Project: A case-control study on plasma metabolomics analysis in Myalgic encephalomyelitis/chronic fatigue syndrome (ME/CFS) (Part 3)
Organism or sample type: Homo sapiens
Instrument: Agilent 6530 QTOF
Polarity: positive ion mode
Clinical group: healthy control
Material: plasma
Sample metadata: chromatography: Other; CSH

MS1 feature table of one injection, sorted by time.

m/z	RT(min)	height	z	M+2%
380.278	5.46	1.1e4	-	-
1608.136	5.46	6.7e3	1	26
800.609	5.46	5.2e3	-	-
1561.136	5.46	4.4e3	1	68
413.267	5.46	4.3e3	-	-
197.173	5.46	3.9e3	-	-
776.560	5.46	2.9e3	-	-
704.565	5.46	2.4e3	-	-
1524.075	5.47	1.0e4	1	-
666.602	5.47	5.7e3	1	-
1547.081	5.47	5.1e3	-	-
806.589	5.47	4.6e3	1	-
350.258	5.47	4.5e3	-	-
1501.088	5.47	4.4e3	-	-
809.606	5.47	4.0e3	-	-
632.525	5.47	4.0e3	-	-
559.949	5.47	3.8e3	-	-
824.635	5.47	3.5e3	1	-
1527.111	5.47	3.4e3	-	-
544.920	5.47	2.8e3	-	-
518.886	5.47	2.7e3	-	-
426.201	5.47	2.6e3	-	-
1478.139	5.47	2.6e3	-	-
1482.139	5.47	2.5e3	1	67
1593.126	5.47	2.4e3	-	-
1485.104	5.48	1.2e4	1	38
1546.105	5.48	5.8e3	-	-
576.532	5.48	5.7e3	1	30
1508.101	5.48	5.6e3	1	-
853.470	5.48	4.3e3	-	-
352.247	5.48	4.2e3	-	-
464.377	5.48	3.8e3	-	-
632.530	5.48	3.7e3	-	-
239.148	5.48	3.5e3	-	-
548.499	5.48	3.2e3	-	-
214.093	5.48	2.6e3	-	-
562.518	5.49	4.5e3	1	-
1468.128	5.49	3.9e3	1	-
200.072	5.49	3.5e3	-	-
756.556	5.50	1.0e4	-	-
1519.134	5.50	4.9e3	-	-
166.101	5.50	4.0e3	-	-
219.206	5.50	2.5e3	-	-
136.065	5.50	2.5e3	-	-
885.451	5.50	4.5e3	1	65
1491.174	5.50	2.8e3	1	-
152.047	5.50	2.5e3	-	-
283.264	5.51	2.8e3	-	-
700.528	5.52	1.2e4	1	-
1528.162	5.52	8.7e3	1	107
779.599	5.52	6.0e3	-	-
1510.120	5.52	3.3e3	-	-
1557.130	5.52	3.0e3	-	-
1516.149	5.52	2.6e3	-	-
1619.020	5.52	2.4e3	-	-
1645.027	5.53	8.1e3	1	-
1556.146	5.53	6.4e3	-	-
1554.175	5.53	6.0e3	1	-
267.253	5.53	4.4e3	-	-
1074.844	5.53	3.6e3	1	-
877.673	5.53	3.6e3	-	-
592.948	5.53	3.5e3	-	-
1540.167	5.53	3.4e3	1	-
1262.395	5.53	3.1e3	1	100
823.602	5.53	2.7e3	-	-
302.151	5.53	2.5e3	-	-
218.126	5.53	2.4e3	-	-
1517.188	5.54	7.8e3	1	93
1558.165	5.54	7.4e3	1	62
783.064	5.54	5.7e3	-	-
898.484	5.54	3.5e3	1	98
166.107	5.54	2.6e3	-	-
864.267	5.54	2.5e3	-	-
1601.110	5.54	2.5e3	-	-
1531.638	5.54	2.9e3	-	-
865.266	5.54	2.4e3	1	-
153.132	5.55	4.5e3	-	-
682.542	5.55	3.7e3	1	-
1162.356	5.55	3.1e3	2	-
866.535	5.55	3.0e3	-	-
862.625	5.55	2.5e3	-	-
1553.137	5.55	2.4e3	-	-
930.604	5.56	6.1e3	1	-
1282.443	5.56	2.3e3	1	-
726.543	5.57	7.2e3	1	-
520.885	5.57	6.5e3	-	-
828.610	5.57	6.1e3	1	-
1695.047	5.57	5.3e3	1	-
1187.360	5.57	5.1e3	2	-
765.588	5.57	3.6e3	-	-
1557.646	5.57	2.8e3	-	-
927.687	5.57	2.8e3	-	-
1576.160	5.57	2.4e3	-	-
1651.118	5.58	4.3e3	1	45
1567.187	5.58	4.3e3	1	-
1609.181	5.58	3.7e3	-	-
1581.657	5.58	3.7e3	1	-
1552.133	5.58	3.1e3	-	-
136.067	5.58	2.8e3	-	-
801.608	5.58	2.4e3	-	-
1590.170	5.58	2.4e3	1	-
1604.183	5.59	4.6e3	1	88
1583.170	5.59	4.4e3	-	-
1592.655	5.59	3.6e3	1	-
1562.153	5.59	3.4e3	1	-
1579.168	5.59	2.8e3	-	-
797.084	5.59	2.7e3	-	-
1332.479	5.59	2.4e3	1	-
807.575	5.59	8.7e3	2	-
195.122	5.59	6.1e3	-	-
1581.189	5.59	6.0e3	-	-
1212.365	5.59	5.0e3	2	-
747.577	5.59	5.0e3	-	-
805.617	5.59	2.9e3	-	-
654.602	5.59	2.8e3	-	-
1214.364	5.59	2.5e3	-	-
1588.162	5.59	2.4e3	-	-
927.695	5.60	4.7e3	-	-
848.568	5.60	4.2e3	-	-
1237.372	5.60	3.8e3	2	-
1631.678	5.60	3.0e3	2	-
1617.662	5.60	2.9e3	-	-
831.633	5.60	2.8e3	-	-
1241.857	5.60	2.7e3	-	-
894.533	5.60	2.4e3	-	-
1606.671	5.61	4.3e3	2	-
1602.141	5.61	3.8e3	1	-
524.882	5.61	3.5e3	-	-
1668.186	5.61	2.8e3	-	-
949.504	5.61	2.7e3	-	-
833.081	5.62	7.8e3	-	-
1631.172	5.62	3.2e3	1	-
1545.177	5.62	3.2e3	-	-
302.146	5.62	2.9e3	-	-
1124.862	5.62	2.8e3	-	-
381.285	5.62	2.3e3	-	-
868.650	5.63	1.0e4	1	34
858.597	5.63	7.2e3	1	-
538.517	5.63	6.3e3	1	-
553.433	5.63	4.9e3	-	-
1238.374	5.63	4.1e3	-	-
381.280	5.63	2.9e3	-	-
352.254	5.63	2.8e3	-	-
283.263	5.63	2.5e3	-	-
552.433	5.64	8.2e3	-	-
916.556	5.64	4.3e3	1	-
242.120	5.64	4.0e3	-	-
520.508	5.64	3.6e3	-	-
948.500	5.64	3.4e3	-	-
281.167	5.64	2.5e3	-	-
1606.199	5.64	4.5e3	-	-
493.408	5.64	4.1e3	-	-
178.120	5.64	4.1e3	-	-
166.101	5.64	3.4e3	-	-
272.263	5.64	2.8e3	-	-
390.282	5.64	2.8e3	-	-
825.613	5.64	2.6e3	-	-
999.287	5.65	6.4e3	1	61
267.255	5.65	3.6e3	-	-
592.951	5.65	3.4e3	-	-
906.601	5.65	3.1e3	1	-
773.582	5.65	2.6e3	-	-
1225.880	5.65	2.6e3	-	-
1660.160	5.66	9.1e3	1	64
1618.173	5.66	8.2e3	1	-
820.606	5.66	8.1e3	-	-
998.287	5.66	6.3e3	-	-
1580.191	5.66	6.0e3	-	-
821.085	5.66	5.0e3	-	-
1290.404	5.66	2.8e3	-	-
755.606	5.66	2.6e3	-	-
1537.141	5.66	2.5e3	1	-
1569.181	5.67	6.5e3	-	-
1625.201	5.67	5.6e3	-	-
1213.876	5.67	5.5e3	2	-
1544.182	5.67	3.7e3	-	-
1610.164	5.67	3.5e3	1	60
876.566	5.67	2.4e3	-	-
1582.190	5.68	6.1e3	1	-
535.910	5.68	3.9e3	-	-
1519.204	5.68	3.2e3	1	-
758.576	5.69	9.9e3	-	-
1289.822	5.69	2.7e3	-	-
521.891	5.69	2.6e3	-	-
166.104	5.69	2.5e3	-	-
1626.180	5.69	2.4e3	-	-
1261.337	5.69	2.4e3	-	-
818.606	5.69	1.1e4	1	-
1583.670	5.69	7.7e3	2	-
798.088	5.69	6.0e3	-	-
1231.856	5.69	4.3e3	1	-
1259.332	5.69	2.9e3	2	-
1623.639	5.69	2.8e3	-	-
214.088	5.69	2.7e3	-	-
1570.701	5.69	2.3e3	-	-
824.575	5.70	7.0e3	1	-
1595.669	5.70	5.9e3	-	-
1308.467	5.70	3.5e3	1	-
1534.169	5.70	3.3e3	1	91
150.028	5.70	2.8e3	-	-
